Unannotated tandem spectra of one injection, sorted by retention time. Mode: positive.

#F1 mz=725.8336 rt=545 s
Abundant (30-100%) | 725.835
Low abundance (0-5%) | 186.125 380.248 389.268 409.269 409.768 438.293 438.796 447.291 467.309 496.326 505.338 554.373 706.495

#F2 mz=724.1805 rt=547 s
Abundant (30-100%) | 313.701 371.239 389.254 409.269 438.282 447.289 467.308 467.811 496.334 497.340 525.359 525.856 679.455 721.215

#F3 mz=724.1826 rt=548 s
Abundant (30-100%) | 117.089 175.132 389.254 409.265 438.288 447.301 467.316 467.815 496.825 505.335 525.860 583.395 621.414 679.461

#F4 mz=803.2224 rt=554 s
Abundant (30-100%) | 803.225
Low abundance (0-5%) | 184.073 226.949 438.286 447.284 467.321 467.810 496.335 525.340 525.858 732.653 772.750 783.524 783.777

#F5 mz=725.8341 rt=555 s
Abundant (30-100%) | 725.834
Low abundance (0-5%) | 337.107 380.248 389.252 409.268 438.289 447.290 467.309 467.816 496.331 525.350 554.376 621.422 679.461

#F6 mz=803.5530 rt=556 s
Abundant (30-100%) | 803.558
Less abundant (5-30%) | 438.289 784.031
Low abundance (0-5%) | 99.081 117.091 184.068 409.265 467.313 467.810 496.330 496.825 525.855 583.895 783.768

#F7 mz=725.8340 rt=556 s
Abundant (30-100%) | 725.834
Low abundance (0-5%) | 186.124 371.240 380.245 409.271 438.292 447.288 467.310 496.327 505.332 525.356 554.877 621.409 679.462

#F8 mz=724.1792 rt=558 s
Abundant (30-100%) | 389.249 409.269 409.770 438.289 438.793 447.294 467.314 496.329 505.336 525.354 554.883 563.377 621.403 679.461

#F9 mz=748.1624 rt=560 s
Abundant (30-100%) | 725.500 725.834 726.169 726.500
Less abundant (5-30%) | 726.838
Low abundance (0-5%) | 158.964 390.851 727.180 744.841 745.178

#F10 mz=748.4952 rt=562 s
Abundant (30-100%) | 725.500 725.833 726.168
Less abundant (5-30%) | 726.497 726.835 727.167 745.183
Low abundance (0-5%) | 226.948 725.762 736.241 736.493 744.851 745.518 746.183

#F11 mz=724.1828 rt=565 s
Abundant (30-100%) | 380.248 389.253 409.269 409.769 438.287 438.789 447.294 467.314 467.808 496.332 505.339 525.351 554.376 679.465

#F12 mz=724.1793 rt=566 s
Abundant (30-100%) | 175.131 380.248 389.251 409.269 438.290 447.294 467.311 496.329 496.833 505.333 525.348 525.856 563.379 621.414

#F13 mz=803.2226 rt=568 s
Abundant (30-100%) | 803.223
Low abundance (0-5%) | 117.093 226.956 380.251 409.272 438.289 467.308 467.815 496.830 525.359 525.853 554.371 641.429 783.773

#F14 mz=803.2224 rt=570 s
Abundant (30-100%) | 803.223
Low abundance (0-5%) | 226.951 409.266 467.309 496.331 496.835 525.354 554.367 583.395 641.939 737.492 783.533 783.768 784.029

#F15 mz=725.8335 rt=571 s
Abundant (30-100%) | 725.834
Low abundance (0-5%) | 117.092 351.227 380.247 389.253 409.267 438.288 447.291 467.307 496.330 525.349 525.854 621.416 679.463

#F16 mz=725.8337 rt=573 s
Abundant (30-100%) | 725.834
Low abundance (0-5%) | 175.132 380.245 409.266 438.287 438.791 447.292 467.308 467.814 496.332 505.333 525.350 621.420 679.462

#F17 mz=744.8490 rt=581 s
Abundant (30-100%) | 725.497 725.832 726.165 744.846
Less abundant (5-30%) | 725.237 725.750 726.504 726.840 743.290
Low abundance (0-5%) | 226.951 724.978 725.420 742.889 743.088

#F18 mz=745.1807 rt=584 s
Abundant (30-100%) | 725.500 725.834 726.166 745.181
Less abundant (5-30%) | 226.952 725.238 726.505 726.839 742.901 743.255 743.500
Low abundance (0-5%) | 678.601 725.739 743.089

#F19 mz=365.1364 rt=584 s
Abundant (30-100%) | 90.977 158.965 365.136
Less abundant (5-30%) | 184.890 226.955 300.887

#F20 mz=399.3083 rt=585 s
Abundant (30-100%) | 399.308
Less abundant (5-30%) | 129.986

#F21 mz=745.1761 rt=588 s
Abundant (30-100%) | 725.502 725.835 726.166 745.180
Less abundant (5-30%) | 226.953 265.959 724.992 725.244 725.739 726.504 726.834 743.088 743.497
Low abundance (0-5%) | 725.359

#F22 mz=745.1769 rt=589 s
Abundant (30-100%) | 725.502 725.836 726.167 745.183
Less abundant (5-30%) | 725.245 726.504
Low abundance (0-5%) | 226.952 265.963 724.996 726.843 742.690 742.891 743.090 743.289

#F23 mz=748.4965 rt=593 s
Abundant (30-100%) | 725.833 744.847 745.181 745.516 745.851
Less abundant (5-30%) | 725.500 726.171 726.505 726.838 746.184 746.517
Low abundance (0-5%) | 745.023 745.725 746.851

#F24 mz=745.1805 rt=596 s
Abundant (30-100%) | 745.182
Less abundant (5-30%) | 725.498 725.834 726.167
Low abundance (0-5%) | 226.951 265.961 409.273 505.340 725.248 725.738 726.492 743.089 743.290 743.499

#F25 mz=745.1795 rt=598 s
Abundant (30-100%) | 745.180
Less abundant (5-30%) | 725.500 725.834
Low abundance (0-5%) | 226.951 438.290 467.310 525.353 724.988 725.239 726.168 726.500 726.828 742.891 743.284

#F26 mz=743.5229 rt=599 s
Abundant (30-100%) | 226.952 409.269 467.310 725.240 725.498 725.831 726.169 739.755 739.998 740.251 740.504
Less abundant (5-30%) | 525.353 724.989 725.745

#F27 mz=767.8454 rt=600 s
Abundant (30-100%) | 226.952 744.848 745.178 745.514 745.849
Less abundant (5-30%) | 158.965 294.939 362.923 725.834 746.187 750.763 751.014 751.256 751.497

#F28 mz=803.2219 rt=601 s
Abundant (30-100%) | 803.224
Low abundance (0-5%) | 226.952 389.250 409.268 409.768 438.290 447.295 467.312 496.330 525.348 745.188 745.848 783.773 784.028

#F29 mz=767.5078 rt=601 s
Abundant (30-100%) | 226.952 744.848 745.182 745.518 745.849
Less abundant (5-30%) | 158.966 362.926 430.911 725.843 746.183 746.525 750.759 751.014 751.259

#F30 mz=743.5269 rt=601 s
Abundant (30-100%) | 226.951 467.304 496.334 725.496 725.831 726.168 739.752 740.001 740.257 740.506
Less abundant (5-30%) | 265.962 447.297 467.810 725.247

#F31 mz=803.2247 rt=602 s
Abundant (30-100%) | 803.224
Low abundance (0-5%) | 226.954 409.271 438.285 467.306 467.809 496.333 554.369 744.847 745.181 745.506 783.528 783.776 784.026

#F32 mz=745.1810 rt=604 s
Abundant (30-100%) | 745.181
Low abundance (0-5%) | 226.952 409.271 438.291 467.311 496.829 525.350 679.460 725.493 725.831 726.167 742.892 743.090 743.291

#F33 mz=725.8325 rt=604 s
Abundant (30-100%) | 725.833
Low abundance (0-5%) | 117.092 216.920 226.953 320.866 438.290 467.811 525.352 525.861 621.415 691.983 692.216 714.000 714.240

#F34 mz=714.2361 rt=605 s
Abundant (30-100%) | 714.232
Less abundant (5-30%) | 158.966 186.123 226.953 243.939 330.887 398.879 420.856 466.863
Low abundance (0-5%) | 680.969 681.216

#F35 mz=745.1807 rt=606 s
Abundant (30-100%) | 745.181
Low abundance (0-5%) | 265.965 380.243 389.251 467.310 467.809 496.330 525.349 563.379 725.497 725.834 726.162 743.095 743.497

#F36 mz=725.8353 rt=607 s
Abundant (30-100%) | 725.834
Less abundant (5-30%) | 226.952
Low abundance (0-5%) | 117.098 158.964 175.131 216.920 389.243 438.292 496.328 525.352 692.232 713.987 714.724 722.479

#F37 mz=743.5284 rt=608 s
Abundant (30-100%) | 226.950 265.963 380.249 389.250 409.267 438.289 467.814 496.327 725.499 737.507 739.750 739.998 740.257 740.495

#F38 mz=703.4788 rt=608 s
Abundant (30-100%) | 226.952 703.479
Less abundant (5-30%) | 158.965 362.926
Low abundance (0-5%) | 90.979 129.986 227.957 294.938 365.135 430.913 687.653 692.213

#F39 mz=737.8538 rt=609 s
Abundant (30-100%) | 226.952 380.247 409.270 438.287 438.790 447.296 467.310 467.814 496.330 496.835 505.337 525.351 554.372 736.247

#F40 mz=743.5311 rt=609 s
Abundant (30-100%) | 226.952 265.963 409.267 438.287 467.311 496.328 621.417 725.500 739.745 739.997 740.253 740.503
Less abundant (5-30%) | 380.245 447.294

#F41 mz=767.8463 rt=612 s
Abundant (30-100%) | 744.847 745.181 745.517 745.850
Less abundant (5-30%) | 226.952 362.926 746.183
Low abundance (0-5%) | 158.966 430.912 746.526 750.506 750.755 751.009 751.254

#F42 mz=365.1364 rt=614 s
Abundant (30-100%) | 90.977 158.964 365.138
Less abundant (5-30%) | 184.888 226.951 243.102
Low abundance (0-5%) | 363.224

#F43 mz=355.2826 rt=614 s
Abundant (30-100%) | 355.283
Less abundant (5-30%) | 80.949 82.943 90.976 158.964 216.921

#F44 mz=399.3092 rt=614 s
Abundant (30-100%) | 399.308
Less abundant (5-30%) | 129.988
Low abundance (0-5%) | 90.977

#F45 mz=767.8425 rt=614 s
Abundant (30-100%) | 744.847 745.181 745.517 745.851
Less abundant (5-30%) | 226.951 746.180 746.516
Low abundance (0-5%) | 158.964 362.928 745.379 750.508 750.752 751.009 764.526

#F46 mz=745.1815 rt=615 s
Abundant (30-100%) | 745.182
Low abundance (0-5%) | 117.093 351.228 409.268 438.288 447.293 467.311 496.331 496.835 525.352 583.391 679.458 728.996 737.503

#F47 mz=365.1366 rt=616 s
Abundant (30-100%) | 90.977 158.964 365.136
Less abundant (5-30%) | 105.037 226.951
Low abundance (0-5%) | 184.894 243.097 363.215

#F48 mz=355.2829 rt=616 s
Abundant (30-100%) | 355.282
Less abundant (5-30%) | 80.950 90.977 158.966 226.953

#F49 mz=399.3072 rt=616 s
Abundant (30-100%) | 399.309
Less abundant (5-30%) | 129.988 397.294
Low abundance (0-5%) | 90.978 397.327

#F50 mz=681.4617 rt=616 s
Abundant (30-100%) | 337.107 365.137 681.461
Less abundant (5-30%) | 216.925 226.951 338.108 366.142 677.962 678.591 678.651 678.854 679.057 679.461 679.610

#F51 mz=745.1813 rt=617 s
Abundant (30-100%) | 745.181
Low abundance (0-5%) | 226.952 380.245 409.268 409.769 438.289 438.790 447.295 467.311 496.332 525.352 554.377 679.465 737.502

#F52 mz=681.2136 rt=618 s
Abundant (30-100%) | 337.106 365.136 366.140 681.211
Less abundant (5-30%) | 158.965 216.924 226.954 270.977 338.106 678.440 678.652 679.254 679.462 679.585

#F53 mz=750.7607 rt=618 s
Abundant (30-100%) | 750.758
Less abundant (5-30%) | 158.965 216.922 226.952 725.842 726.497 733.893 734.084 734.284 734.681 746.859 747.177 747.512 748.603

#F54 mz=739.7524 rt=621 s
Abundant (30-100%) | 380.248 409.270 438.289 438.790 447.293 467.311 467.814 496.335 496.833 525.352 525.854 554.374 737.502 739.749

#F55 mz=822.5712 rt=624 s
Abundant (30-100%) | 822.571
Less abundant (5-30%) | 226.952 744.845 802.888 803.219 803.555 803.890 809.301 820.051 820.302 820.546 820.796 821.059
Low abundance (0-5%) | 809.534

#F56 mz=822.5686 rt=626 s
Abundant (30-100%) | 822.570
Less abundant (5-30%) | 226.950 802.889 803.226 803.558 803.900 820.051 820.312 820.554 820.806 821.052
Low abundance (0-5%) | 744.851 745.515 809.286

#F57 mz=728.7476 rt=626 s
Abundant (30-100%) | 725.490 725.834 728.745
Less abundant (5-30%) | 216.925 226.951 716.466 716.678 725.243 725.294 725.678 725.747 726.081 726.165 726.495

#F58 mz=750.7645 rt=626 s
Abundant (30-100%) | 750.759
Less abundant (5-30%) | 90.978 216.923 226.951 265.960 725.493 733.901 734.297 734.493 739.499 740.002 746.856 747.194 747.521

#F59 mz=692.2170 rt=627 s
Abundant (30-100%) | 226.954 692.220
Less abundant (5-30%) | 158.965 216.924 218.921 352.899 354.902 362.928 690.063 690.269 690.441
Low abundance (0-5%) | 129.987 265.962 688.473

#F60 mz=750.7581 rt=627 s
Abundant (30-100%) | 750.757
Less abundant (5-30%) | 158.966 175.135 216.924 226.952 243.940 733.891 734.486 739.514 739.745 746.505 746.853 747.113 747.192

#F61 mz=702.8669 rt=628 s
Abundant (30-100%) | 226.952
Less abundant (5-30%) | 90.978 158.965 227.959 294.939 362.924 365.136 430.913
Low abundance (0-5%) | 680.798 687.063 687.280 690.054 699.263 699.466

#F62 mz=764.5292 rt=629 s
Abundant (30-100%) | 744.848 745.182 745.516 745.851 764.530
Less abundant (5-30%) | 226.952 746.182 750.756 751.001 761.513 761.762 762.013 762.263 762.518

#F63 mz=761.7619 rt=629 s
Abundant (30-100%) | 226.952 744.847 745.181 761.764
Less abundant (5-30%) | 158.964 216.925 218.922 294.941 352.899 438.295 728.749 745.525 745.843 750.508

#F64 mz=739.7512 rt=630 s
Abundant (30-100%) | 226.952 380.249 409.267 438.290 467.309 496.330 496.834 525.354 554.378 739.753
Less abundant (5-30%) | 265.961 409.769 447.294 737.502

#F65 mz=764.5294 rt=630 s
Abundant (30-100%) | 744.848 745.183 745.518 764.528
Less abundant (5-30%) | 226.953 745.851 746.186 750.755 751.014 761.512 761.765 762.015 762.264 762.519

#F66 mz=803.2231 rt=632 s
Abundant (30-100%) | 803.223
Less abundant (5-30%) | 158.966 226.952 744.847 745.182 745.514 745.850 784.033 787.030 787.280 787.533 787.780
Low abundance (0-5%) | 265.965 788.042

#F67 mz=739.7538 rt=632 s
Abundant (30-100%) | 226.952 409.270 438.288 467.309 496.330 525.353 739.752
Less abundant (5-30%) | 265.963 351.227 389.254 438.792 447.292 496.831 554.373

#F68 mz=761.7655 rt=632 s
Abundant (30-100%) | 216.924 226.952 744.843 745.185 761.762
Less abundant (5-30%) | 158.968 218.922 265.961 352.903 554.368 728.990 745.525 758.503 759.518

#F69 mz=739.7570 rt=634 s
Abundant (30-100%) | 409.270 438.287 467.312 496.330 739.752
Less abundant (5-30%) | 226.952 265.965 380.247 438.790 447.295 525.351 525.853 554.376 737.499

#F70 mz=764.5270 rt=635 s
Abundant (30-100%) | 744.847 745.182 745.516 764.529
Less abundant (5-30%) | 226.952 745.852 750.506 761.513 761.764 762.015 762.264 762.518
Low abundance (0-5%) | 746.182 750.751

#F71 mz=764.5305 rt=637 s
Abundant (30-100%) | 745.185 764.529
Less abundant (5-30%) | 226.952 744.846 745.515 745.849 761.515 761.762 762.015 762.264
Low abundance (0-5%) | 746.182 750.507 750.757 762.517

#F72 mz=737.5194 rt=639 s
Abundant (30-100%) | 226.953 717.735 717.990
Less abundant (5-30%) | 158.965 186.126 265.962 380.241 409.268 438.286 554.874 717.486 718.234 734.088 735.992

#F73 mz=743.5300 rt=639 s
Abundant (30-100%) | 265.963 728.494 739.754 740.001 740.252 740.503
Less abundant (5-30%) | 226.952 409.268 728.742 728.994 729.504 739.500 740.173 740.765

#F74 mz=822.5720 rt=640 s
Abundant (30-100%) | 822.571
Less abundant (5-30%) | 226.951
Low abundance (0-5%) | 525.354 764.531 765.194 787.780 802.889 803.225 803.555 809.550 820.055 820.305 820.548 820.803

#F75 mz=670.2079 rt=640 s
Abundant (30-100%) | 226.953 265.964 670.208
Less abundant (5-30%) | 90.978 129.987 158.965 243.939 666.702
Low abundance (0-5%) | 467.822

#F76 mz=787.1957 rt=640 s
Abundant (30-100%) | 764.195 764.531 764.862 765.196
Less abundant (5-30%) | 226.953 744.842 745.178 751.253 765.531 772.772 783.528 783.774 784.024 784.273

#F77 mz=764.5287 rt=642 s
Abundant (30-100%) | 764.528
Less abundant (5-30%) | 744.847 745.184 745.514 761.762 762.016
Low abundance (0-5%) | 158.965 216.923 226.951 750.757 751.007 761.514 762.268 762.522

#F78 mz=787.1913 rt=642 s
Abundant (30-100%) | 764.194 764.528 764.865 765.199
Less abundant (5-30%) | 226.950 744.841 745.180 745.516 751.008 765.531 765.856 783.530 783.774 784.032

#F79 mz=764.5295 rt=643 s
Abundant (30-100%) | 764.530
Less abundant (5-30%) | 745.182 761.764
Low abundance (0-5%) | 226.952 409.271 744.848 745.516 745.864 750.506 751.010 761.517 762.019 762.266 762.518

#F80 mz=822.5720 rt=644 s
Abundant (30-100%) | 822.573
Low abundance (0-5%) | 226.949 438.288 764.206 764.538 764.876 765.195 802.884 809.294 820.056 820.311 820.553 820.798 821.063

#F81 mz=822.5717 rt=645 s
Abundant (30-100%) | 822.572
Low abundance (0-5%) | 226.953 467.313 764.197 764.532 764.859 765.192 787.026 787.289 787.536 809.057 820.305 820.552 820.814

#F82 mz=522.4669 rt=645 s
Abundant (30-100%) | 522.468
Less abundant (5-30%) | 90.979 136.113
Low abundance (0-5%) | 184.888 216.926 252.874 487.440 504.461 505.449 519.343 520.489 520.531

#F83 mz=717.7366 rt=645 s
Abundant (30-100%) | 226.952 717.734
Less abundant (5-30%) | 158.964 243.943 362.919 680.963 702.982 707.466 707.880 714.246 714.484
Low abundance (0-5%) | 265.965 689.855 690.463

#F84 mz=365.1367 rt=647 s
Abundant (30-100%) | 90.977 158.965 365.137
Less abundant (5-30%) | 161.021 226.954
Low abundance (0-5%) | 160.971 243.098

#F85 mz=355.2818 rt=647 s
Abundant (30-100%) | 355.282
Less abundant (5-30%) | 80.948 82.947 90.978 158.965

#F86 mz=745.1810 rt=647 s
Abundant (30-100%) | 745.181
Less abundant (5-30%) | 226.952 265.962 728.493 728.746 728.997 729.254
Low abundance (0-5%) | 129.988 158.964 447.295 729.494 741.508 743.295 743.499

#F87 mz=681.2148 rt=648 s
Abundant (30-100%) | 337.106 365.136 681.211
Less abundant (5-30%) | 158.965 216.924 226.952 270.980 338.110 366.137 678.252 678.460 678.645 678.855 679.614

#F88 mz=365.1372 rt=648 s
Abundant (30-100%) | 90.978 158.965 365.137
Less abundant (5-30%) | 226.952
Low abundance (0-5%) | 243.100

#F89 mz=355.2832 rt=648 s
Abundant (30-100%) | 355.285
Less abundant (5-30%) | 80.949 90.977 226.952

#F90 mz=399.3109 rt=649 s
Abundant (30-100%) | 399.309
Less abundant (5-30%) | 90.977 129.990 197.976

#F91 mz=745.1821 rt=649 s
Abundant (30-100%) | 745.182
Less abundant (5-30%) | 226.951 265.961 728.492 728.743 728.994 729.246
Low abundance (0-5%) | 90.979 129.988 158.965 216.925 729.503 743.249 743.505

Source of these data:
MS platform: impact
Run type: blank
Method: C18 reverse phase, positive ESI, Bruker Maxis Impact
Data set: SEED Grants - - Fecal
